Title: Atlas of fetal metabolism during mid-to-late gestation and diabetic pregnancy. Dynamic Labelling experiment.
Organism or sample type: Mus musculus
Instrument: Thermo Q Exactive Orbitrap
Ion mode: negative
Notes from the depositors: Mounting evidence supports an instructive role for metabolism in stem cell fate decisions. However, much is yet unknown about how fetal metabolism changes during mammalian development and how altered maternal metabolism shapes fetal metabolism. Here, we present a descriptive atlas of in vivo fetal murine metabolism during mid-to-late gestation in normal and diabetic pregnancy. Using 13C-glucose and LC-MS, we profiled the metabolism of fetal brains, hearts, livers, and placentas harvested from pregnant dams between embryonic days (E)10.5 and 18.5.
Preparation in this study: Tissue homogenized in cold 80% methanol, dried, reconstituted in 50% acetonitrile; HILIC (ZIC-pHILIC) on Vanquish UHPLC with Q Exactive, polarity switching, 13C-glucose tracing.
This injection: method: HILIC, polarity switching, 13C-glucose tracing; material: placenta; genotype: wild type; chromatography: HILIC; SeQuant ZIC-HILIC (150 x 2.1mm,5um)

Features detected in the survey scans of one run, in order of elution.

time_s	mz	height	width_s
604	175.997	8.6e4	13
604	273.037	8.5e4	13
604	374.985	5.9e4	13
604	166.044	1.2e4	35
607	247.056	4.1e4	14
607	229.046	3.3e4	14
607	238.928	2.6e4	41
607	929.297	2.2e4	31
607	167.943	1.6e4	166
607	216.927	1.2e4	44
607	220.886	9.5e3	17
607	122.906	9.3e3	35
607	174.917	8.9e3	20
610	224.915	1.2e5	41
610	304.900	5.6e4	41
610	158.943	4.9e4	166
610	173.956	4.1e4	38
610	240.889	2.6e4	136
610	307.994	2.4e4	170
610	436.843	2.3e4	44
610	280.881	2.2e4	38
610	220.917	2.1e4	163
610	293.898	1.6e4	159
610	330.879	1.5e4	156
610	258.902	1.2e4	31
610	201.985	1.1e4	31
610	253.905	1.0e4	27
610	307.950	1.0e4	31
610	326.851	1.0e4	31
610	229.918	9.1e3	27
610	433.948	8.9e3	34
614	264.908	6.5e4	41
614	124.006	5.9e4	27
614	196.027	4.8e4	14
614	198.935	3.9e4	166
614	370.871	3.9e4	34
614	463.965	3.7e4	14
614	166.974	3.0e4	20
614	118.050	2.7e4	328
614	286.012	2.2e4	385
614	300.884	2.1e4	41
614	156.943	1.9e4	31
614	386.846	1.7e4	31
614	166.046	1.5e4	28
614	267.957	1.4e4	41
614	233.923	1.3e4	31
614	166.047	1.2e4	28
614	456.833	1.2e4	31
614	156.951	1.2e4	31
614	198.917	1.2e4	31
614	229.934	9.9e3	31
614	207.936	9.7e3	31
614	234.921	9.3e3	17
614	361.003	8.3e3	21
614	346.853	8.3e3	28
614	260.128	7.9e3	24
614	119.033	7.6e3	27
617	336.015	8.9e4	17
617	275.017	6.4e4	17
617	625.184	4.1e4	14
617	166.017	2.3e4	14
617	320.874	1.3e4	31
617	327.984	1.1e4	31
617	386.181	9.5e3	17
617	139.050	8.3e3	34
617	200.173	8.0e3	20
621	626.050	1.1e5	17
621	232.924	8.7e4	41
621	302.534	6.3e4	17
621	304.541	6.0e4	14
621	648.032	5.8e4	17
621	303.035	5.5e4	14
621	989.318	4.4e4	24
621	670.013	3.1e4	14
621	293.044	2.6e4	14
621	292.891	1.5e4	58
621	374.244	9.6e3	65
621	506.830	8.9e3	24
624	362.050	8.1e4	18
624	220.504	4.2e4	14
624	485.980	3.5e4	18
624	137.023	9.9e3	265
624	125.899	9.4e3	35
624	210.930	9.3e3	14
628	504.942	1.2e5	17
628	463.997	9.3e4	18
628	526.923	8.0e4	17
628	290.967	6.0e4	14
628	548.905	4.2e4	14
628	507.962	3.0e4	18
628	211.000	2.4e4	17
628	323.028	2.4e4	21
628	208.933	2.3e4	52
628	280.902	1.1e4	28
628	184.937	8.9e3	31
631	85.028	1.3e5	31
631	246.897	1.5e4	55
631	87.035	1.5e4	20
631	308.978	1.2e4	17
631	413.959	1.1e4	31
631	186.077	1.1e4	31
631	116.078	1.0e4	156
631	523.937	1.0e4	28
631	175.061	9.9e3	31
631	360.887	9.7e3	28
631	82.040	9.6e3	28
631	125.023	8.4e3	82
631	250.036	7.3e3	28
635	131.025	5.8e4	21
635	180.925	1.3e4	58
635	297.243	1.1e4	336
638	356.386	9.5e4	14
638	162.892	5.7e4	34
638	304.060	5.7e4	14
638	160.891	3.7e4	38
638	238.869	3.5e4	44
638	159.893	3.2e4	34
638	156.893	3.0e4	38
638	236.869	2.1e4	45
638	161.893	2.1e4	41
638	158.892	1.9e4	38
638	150.001	1.2e4	197
642	174.011	1.6e5	17
642	130.021	1.6e5	24
642	175.015	1.4e5	17
642	88.011	1.2e5	13
642	147.028	1.0e5	17
642	217.015	8.8e4	13
642	115.021	7.8e4	13
642	340.947	7.8e4	17
642	293.996	7.6e4	10
642	235.986	7.4e4	17
642	214.004	7.3e4	13
642	236.989	7.1e4	17
642	230.985	6.6e4	17
642	274.975	6.4e4	17
642	130.997	6.4e4	13
642	215.007	6.0e4	13
642	169.010	5.1e4	13
642	332.959	5.1e4	17
642	86.031	5.0e4	27
642	176.018	4.6e4	17
642	380.939	3.6e4	17
642	148.982	3.4e4	13
642	310.977	3.2e4	13
642	148.032	3.2e4	13
642	354.941	3.1e4	17
642	154.997	3.1e4	10
642	132.028	3.0e4	27
642	250.957	3.0e4	17
642	446.911	2.8e4	13
642	231.989	2.7e4	17
642	275.978	2.6e4	13
642	376.923	2.6e4	13
642	237.993	2.5e4	13
642	356.921	2.1e4	13
642	177.021	1.7e4	13
642	146.986	1.5e4	716
645	175.023	7.4e4	13
645	402.010	5.9e4	17
645	386.032	4.3e4	13
645	503.957	3.9e4	13
645	157.013	3.8e4	13
645	468.892	1.6e4	13
645	169.122	1.3e4	529
645	183.101	1.0e4	562
645	386.181	9.1e3	75
645	110.071	8.3e3	62
648	134.893	9.5e4	38
648	164.894	1.9e4	38
648	135.893	1.1e4	24
651	304.078	1.7e5	14
651	124.006	1.5e5	14
651	286.067	9.7e4	14
651	740.185	7.2e4	14
651	259.022	5.9e4	20
651	240.870	5.5e4	45
651	168.989	4.8e4	17
651	326.060	3.7e4	14
651	237.870	3.5e4	41
651	136.890	3.4e4	31
651	234.871	3.0e4	44
651	382.952	2.2e4	14
651	242.872	2.1e4	38
651	276.865	1.8e4	17
651	239.870	1.7e4	51
651	241.011	1.5e4	24
651	448.897	1.5e4	14
651	145.060	1.3e4	82
651	105.054	9.6e3	315
651	200.172	7.9e3	24
655	345.008	1.7e5	17
655	260.892	1.1e5	21
655	238.909	6.8e4	21
655	363.980	5.3e4	17
655	354.894	3.5e4	14
655	220.899	3.1e4	21
655	366.990	2.5e4	14
655	166.045	1.5e4	31
655	246.056	1.3e4	48
